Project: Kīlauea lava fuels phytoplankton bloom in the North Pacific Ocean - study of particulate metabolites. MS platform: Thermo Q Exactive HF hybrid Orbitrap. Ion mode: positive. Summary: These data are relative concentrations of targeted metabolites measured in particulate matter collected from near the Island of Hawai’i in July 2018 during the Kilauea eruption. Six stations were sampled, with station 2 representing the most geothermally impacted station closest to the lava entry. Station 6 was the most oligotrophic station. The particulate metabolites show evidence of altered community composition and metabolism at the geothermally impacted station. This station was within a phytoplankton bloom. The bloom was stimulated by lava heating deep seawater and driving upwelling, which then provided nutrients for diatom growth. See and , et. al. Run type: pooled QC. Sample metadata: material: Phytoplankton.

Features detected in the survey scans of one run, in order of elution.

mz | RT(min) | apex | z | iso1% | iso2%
152.0567 | 1.33 | 4.9e5 | - | - | -
194.1288 | 1.33 | 2.0e5 | - | - | -
268.1040 | 1.33 | 1.4e5 | - | - | -
223.1076 | 1.33 | 4.3e4 | - | - | -
149.0961 | 1.33 | 4.2e4 | - | - | -
142.0862 | 1.33 | 4.0e4 | - | - | -
310.1397 | 1.33 | 3.9e4 | - | - | -
120.0810 | 1.33 | 3.5e4 | - | - | -
275.1101 | 1.34 | 1.0e5 | - | - | -
253.1282 | 1.34 | 7.8e4 | - | - | -
270.1549 | 1.34 | 7.4e4 | - | - | -
316.1967 | 1.34 | 5.7e4 | - | - | -
298.1860 | 1.34 | 5.2e4 | - | - | -
167.0701 | 1.34 | 4.9e4 | - | - | -
97.5148 | 1.34 | 9.8e4 | - | - | -
112.9671 | 1.34 | 7.4e4 | - | - | -
114.9673 | 1.34 | 6.9e4 | - | - | -
211.1694 | 1.34 | 3.4e4 | - | - | -
121.0280 | 1.35 | 3.8e4 | - | - | -
172.9961 | 1.35 | 3.3e4 | - | - | -
116.0167 | 1.35 | 4.4e4 | - | - | -
133.1013 | 1.35 | 4.3e4 | - | - | -
141.9834 | 1.36 | 6.8e4 | - | - | -
232.1543 | 1.36 | 8.3e4 | - | - | -
155.9746 | 1.36 | 3.4e4 | - | - | -
178.0862 | 1.37 | 1.5e5 | - | - | -
150.0852 | 1.37 | 1.3e5 | - | - | -
127.0504 | 1.37 | 1.2e5 | - | - | -
114.9644 | 1.37 | 7.4e4 | - | - | -
125.0711 | 1.37 | 7.0e4 | - | - | -
204.9668 | 1.37 | 6.5e4 | - | - | -
271.2016 | 1.38 | 1.2e5 | - | - | -
99.0140 | 1.38 | 8.3e4 | - | - | -
208.1332 | 1.38 | 7.6e4 | - | - | -
141.9832 | 1.38 | 6.1e4 | - | - | -
200.9911 | 1.38 | 4.2e4 | - | - | -
185.1172 | 1.39 | 7.6e4 | - | - | -
126.9721 | 1.39 | 1.2e5 | - | - | -
181.0855 | 1.39 | 4.2e4 | - | - | -
127.0391 | 1.40 | 4.3e4 | - | - | -
239.9666 | 1.40 | 3.8e4 | - | - | -
173.9571 | 1.40 | 3.8e4 | - | - | -
152.0415 | 1.40 | 3.7e4 | - | - | -
183.0338 | 1.41 | 3.3e4 | - | - | -
223.0965 | 1.42 | 1.9e5 | - | - | -
141.9834 | 1.42 | 7.9e4 | - | - | -
178.0723 | 1.42 | 6.7e4 | - | - | -
222.5702 | 1.42 | 5.3e4 | - | - | -
213.1486 | 1.42 | 3.7e4 | - | - | -
255.2319 | 1.42 | 3.5e4 | - | - | -
240.1724 | 1.42 | 3.3e4 | - | - | -
117.1025 | 1.43 | 7.4e4 | - | - | -
195.1016 | 1.43 | 6.1e4 | - | - | -
166.0863 | 1.43 | 5.4e4 | - | - | -
211.0616 | 1.43 | 5.0e4 | - | - | -
359.1813 | 1.43 | 4.4e4 | - | - | -
204.9948 | 1.43 | 3.5e4 | - | - | -
94.5460 | 1.43 | 1.3e5 | - | - | -
311.1237 | 1.43 | 4.3e4 | - | - | -
165.0702 | 1.43 | 3.5e4 | - | - | -
130.0653 | 1.44 | 3.7e4 | - | - | -
311.2078 | 1.44 | 4.7e4 | - | - | -
231.1703 | 1.44 | 4.1e4 | - | - | -
268.1543 | 1.44 | 3.8e4 | - | - | -
181.0847 | 1.45 | 4.1e4 | - | - | -
124.0871 | 1.45 | 1.4e5 | - | - | -
171.1015 | 1.46 | 9.6e4 | - | - | -
246.0366 | 1.46 | 8.1e4 | - | - | -
167.0698 | 1.46 | 4.7e4 | - | - | -
181.0858 | 1.46 | 3.9e4 | - | - | -
199.0965 | 1.46 | 3.8e4 | - | - | -
247.1666 | 1.47 | 5.1e5 | - | - | -
226.1438 | 1.47 | 4.5e4 | - | - | -
172.9961 | 1.47 | 3.6e4 | - | - | -
230.0594 | 1.48 | 3.0e5 | - | - | -
143.0274 | 1.48 | 5.6e4 | - | - | -
200.9911 | 1.48 | 4.4e4 | - | - | -
142.0863 | 1.48 | 5.0e4 | - | - | -
248.1699 | 1.49 | 6.1e4 | - | - | -
241.1183 | 1.49 | 5.5e4 | - | - | -
229.1548 | 1.50 | 6.2e4 | - | - | -
97.9692 | 1.50 | 3.7e4 | - | - | -
137.0267 | 1.50 | 3.3e4 | - | - | -
127.9669 | 1.51 | 3.5e4 | - | - | -
248.1315 | 1.51 | 4.1e4 | - | - | -
170.0812 | 1.51 | 3.3e4 | - | - | -
181.1273 | 1.52 | 8.5e4 | - | - | -
253.1183 | 1.52 | 5.9e4 | - | - | -
167.0702 | 1.52 | 4.6e4 | - | - | -
169.1274 | 1.53 | 3.9e4 | - | - | -
188.1281 | 1.53 | 3.4e4 | - | - | -
138.0883 | 1.53 | 4.2e4 | - | - | -
94.5472 | 1.54 | 8.4e4 | - | - | -
100.0332 | 1.55 | 4.3e4 | - | - | -
111.5222 | 1.55 | 4.0e4 | - | - | -
223.1077 | 1.55 | 6.7e4 | - | - | -
196.0830 | 1.56 | 3.1e5 | - | - | -
149.1173 | 1.56 | 4.3e4 | - | - | -
181.0716 | 1.56 | 4.2e4 | - | - | -
151.0615 | 1.56 | 3.3e4 | - | - | -
99.0141 | 1.56 | 1.0e5 | - | - | -
171.0992 | 1.56 | 8.1e4 | - | - | -
185.1171 | 1.56 | 6.5e4 | - | - | -
131.5336 | 1.57 | 3.4e4 | - | - | -
319.8795 | 1.58 | 3.3e4 | - | - | -
108.0578 | 1.59 | 8.1e4 | - | - | -
200.9912 | 1.59 | 4.2e4 | - | - | -
167.0702 | 1.60 | 4.3e4 | - | - | -
185.1172 | 1.61 | 7.3e4 | - | - | -
148.0605 | 1.61 | 3.4e4 | - | - | -
100.5104 | 1.61 | 9.9e4 | - | - | -
163.0424 | 1.62 | 4.4e4 | - | - | -
181.0858 | 1.62 | 4.0e4 | - | - | -
181.0717 | 1.62 | 3.3e4 | - | - | -
231.1703 | 1.63 | 8.9e4 | - | - | -
200.9910 | 1.63 | 4.3e4 | - | - | -
283.1752 | 1.63 | 6.6e5 | 1 | 12 | -
305.1571 | 1.63 | 2.4e5 | - | - | -
328.2330 | 1.63 | 1.8e5 | 1 | 20 | -
141.9835 | 1.63 | 7.1e4 | - | - | -
194.0674 | 1.64 | 3.3e5 | - | - | -
107.9508 | 1.64 | 3.3e4 | - | - | -
200.9910 | 1.65 | 4.0e4 | - | - | -
237.1234 | 1.66 | 6.9e4 | - | - | -
294.1448 | 1.66 | 6.2e4 | - | - | -
276.9132 | 1.66 | 3.4e4 | - | - | -
124.0439 | 1.67 | 9.0e4 | - | - | -
360.2228 | 1.67 | 5.0e4 | - | - | -
154.9669 | 1.67 | 3.6e4 | - | - | -
314.1810 | 1.68 | 1.0e5 | - | - | -
200.9907 | 1.68 | 4.5e4 | - | - | -
124.0413 | 1.68 | 2.2e5 | - | - | -
223.0965 | 1.68 | 1.9e5 | - | - | -
297.1545 | 1.68 | 4.0e4 | - | - | -
267.1339 | 1.69 | 3.7e4 | - | - | -
145.0001 | 1.69 | 7.9e4 | - | - | -
103.0951 | 1.69 | 3.9e4 | - | - | -
302.1962 | 1.70 | 7.3e4 | - | - | -
181.0856 | 1.70 | 3.8e4 | - | - | -
181.0852 | 1.71 | 3.9e4 | - | - | -
99.0141 | 1.71 | 9.1e4 | - | - | -
167.0703 | 1.71 | 4.8e4 | - | - | -
196.1159 | 1.72 | 6.0e4 | - | - | -
197.1222 | 1.72 | 5.1e4 | - | - | -
195.1098 | 1.72 | 4.4e4 | - | - | -
111.5220 | 1.72 | 3.5e4 | - | - | -
141.9835 | 1.74 | 7.0e4 | - | - | -
185.1172 | 1.75 | 5.9e4 | - | - | -
111.5221 | 1.75 | 4.4e4 | - | - | -
99.0141 | 1.75 | 9.8e4 | - | - | -
134.0635 | 1.76 | 6.9e4 | - | - | -
103.0506 | 1.76 | 3.4e4 | - | - | -
114.0737 | 1.76 | 6.0e5 | 1 | 4 | -
185.1171 | 1.76 | 5.9e4 | - | - | -
172.9962 | 1.76 | 3.5e4 | - | - | -
152.0417 | 1.76 | 3.4e4 | - | - | -
281.1497 | 1.76 | 3.3e4 | - | - | -
215.1254 | 1.77 | 1.7e5 | - | - | -
193.1436 | 1.77 | 4.7e4 | - | - | -
141.9834 | 1.78 | 7.8e4 | - | - | -
270.1336 | 1.79 | 7.2e4 | - | - | -
295.1289 | 1.80 | 7.6e4 | - | - | -
116.9722 | 1.80 | 7.1e4 | - | - | -
216.0963 | 1.81 | 1.6e5 | - | - | -
123.0441 | 1.81 | 4.6e4 | - | - | -
252.0456 | 1.81 | 3.6e4 | - | - | -
130.1592 | 1.81 | 5.6e5 | 1 | 10 | -
222.5716 | 1.82 | 4.2e4 | - | - | -
211.1694 | 1.82 | 3.6e4 | - | - | -
167.0700 | 1.82 | 3.5e4 | - | - | -
172.9962 | 1.82 | 3.5e4 | - | - | -
162.9982 | 1.82 | 3.3e4 | - | - | -
140.9958 | 1.83 | 3.9e4 | - | - | -
185.1172 | 1.83 | 6.6e4 | - | - | -
94.5472 | 1.83 | 5.4e4 | - | - | -
173.9597 | 1.84 | 4.6e4 | - | - | -
284.1492 | 1.84 | 3.3e4 | - | - | -
141.9835 | 1.85 | 8.5e4 | - | - | -
167.0701 | 1.85 | 4.2e4 | - | - | -
111.1172 | 1.85 | 3.8e4 | - | - | -
189.0596 | 1.85 | 3.4e4 | - | - | -
99.5127 | 1.85 | 2.3e5 | - | - | -
115.9644 | 1.85 | 2.1e5 | - | - | -
214.0639 | 1.85 | 6.0e4 | - | - | -
315.0953 | 1.85 | 3.3e4 | - | - | -
186.9809 | 1.86 | 7.6e4 | - | - | -
185.1171 | 1.86 | 5.5e4 | - | - | -
108.5179 | 1.86 | 4.1e4 | - | - | -
207.9855 | 1.86 | 3.4e4 | - | - | -
114.0553 | 1.86 | 3.3e4 | - | - | -
111.5221 | 1.87 | 4.9e4 | - | - | -
385.1105 | 1.88 | 1.9e5 | 1 | 14 | -
260.9356 | 1.88 | 3.4e4 | - | - | -
117.9598 | 1.89 | 7.7e4 | - | - | -
185.1169 | 1.89 | 7.1e4 | - | - | -
197.0808 | 1.89 | 3.4e4 | - | - | -
259.0999 | 1.89 | 5.3e4 | - | - | -
200.9912 | 1.89 | 4.5e4 | - | - | -
111.0920 | 1.90 | 3.6e4 | - | - | -
172.9959 | 1.90 | 3.5e4 | - | - | -
